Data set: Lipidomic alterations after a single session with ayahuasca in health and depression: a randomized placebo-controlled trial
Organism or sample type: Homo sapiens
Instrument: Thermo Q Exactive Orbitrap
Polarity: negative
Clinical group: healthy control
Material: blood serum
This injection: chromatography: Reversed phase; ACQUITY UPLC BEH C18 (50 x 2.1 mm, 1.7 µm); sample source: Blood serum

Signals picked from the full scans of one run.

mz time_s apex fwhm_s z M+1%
432.9507 804 1.0e6 18 - -
291.0076 804 5.3e5 14 - -
688.9887 804 4.6e5 9 - -
236.9923 805 2.5e6 17 1 16
194.9557 805 2.4e6 32 - -
442.9798 805 1.7e6 12 - -
352.9291 805 1.3e6 15 - -
254.9488 805 1.1e6 13 - -
448.9968 805 1.1e6 13 - -
377.9667 805 9.9e5 17 - -
394.9816 805 7.1e5 10 - -
269.0131 805 6.7e5 12 - -
596.9575 805 5.7e5 14 - -
202.9875 805 1.1e7 22 1 6
284.9906 805 3.2e6 13 - -
568.9483 805 1.0e6 10 1 24
606.9862 805 8.4e5 11 - -
213.0257 805 7.1e5 16 - -
558.9883 805 5.5e5 10 - -
216.9193 805 5.5e5 12 - -
365.0316 806 1.8e6 18 - -
524.9828 806 1.5e6 10 - -
216.9943 806 1.1e6 22 - -
344.9990 806 1.1e6 10 - -
285.0262 806 1.0e6 17 - -
396.9831 806 6.7e5 17 - -
600.9692 806 6.6e5 13 - -
447.0350 806 5.5e5 18 - -
622.0051 806 4.8e5 15 - -
360.9766 807 2.6e6 14 1 12
476.9845 807 1.7e6 12 1 33
378.9850 807 1.4e6 18 - -
703.0052 807 9.2e5 15 - -
334.9702 807 7.7e5 12 - -
656.9558 807 7.5e5 7 1 48
574.9511 807 7.4e5 9 - -
514.9543 807 7.1e5 17 - -
672.9344 807 4.8e5 9 - -
283.0287 807 6.3e6 20 - -
375.9956 807 3.8e6 19 - -
217.0390 807 1.9e6 29 1 9
350.9478 807 1.5e6 18 - -
314.9802 807 6.3e5 18 - -
443.0152 807 5.5e5 10 - -
554.9721 807 5.1e5 9 - -
352.9447 807 5.0e5 15 - -
299.0061 808 3.0e7 28 1 10
456.9956 808 1.4e7 16 1 15
538.9985 808 6.2e6 16 1 16
614.9846 808 5.2e6 13 - -
621.0016 808 2.5e6 17 - -
696.9880 808 2.2e6 12 1 26
599.0072 808 1.8e6 11 - -
302.9990 808 8.2e5 20 - -
686.5691 808 7.3e5 12 - -
523.0208 809 1.8e6 9 1 33
460.9886 809 7.6e5 15 - -
501.0263 809 6.8e5 11 1 33
270.9261 809 5.5e5 15 - -
682.9718 809 4.9e5 12 - -
359.0148 810 1.2e7 15 1 20
441.0178 810 3.4e6 12 1 25
778.5869 810 1.6e6 10 - -
681.0102 810 7.3e5 12 1 51
379.0037 810 6.9e5 9 - -
756.9959 810 5.5e5 12 - -
854.9768 810 4.8e5 15 - -
217.0030 810 2.3e8 28 1 6
201.0255 810 4.0e7 26 1 10
374.9922 810 3.6e7 18 - -
532.9815 810 5.6e6 15 1 15
220.9959 810 4.7e6 28 - -
517.0038 810 3.1e6 12 1 29
343.0371 810 1.2e6 13 - -
772.9741 810 1.1e6 13 1 24
615.9881 810 9.6e5 12 1 24
778.9915 810 8.2e5 10 1 24
376.9978 810 6.7e5 15 - -
600.0095 810 5.8e5 9 - -
301.0107 810 5.4e5 19 - -
690.9708 811 1.2e6 14 1 24
674.9930 811 5.4e5 12 - -
224.9928 811 5.2e5 22 - -
775.6132 815 1.9e6 3 - -
751.5688 815 5.3e5 10 - -
217.0175 815 4.9e5 19 - -
216.9162 816 5.6e5 14 - -
132.8678 821 9.7e5 15 - -
134.8650 822 6.1e5 17 - -
276.9313 826 9.9e5 6 - -
200.9451 826 4.7e5 6 - -
254.9493 827 9.0e5 5 - -
194.9280 827 8.9e5 5 - -
146.9659 830 1.4e7 14 - -
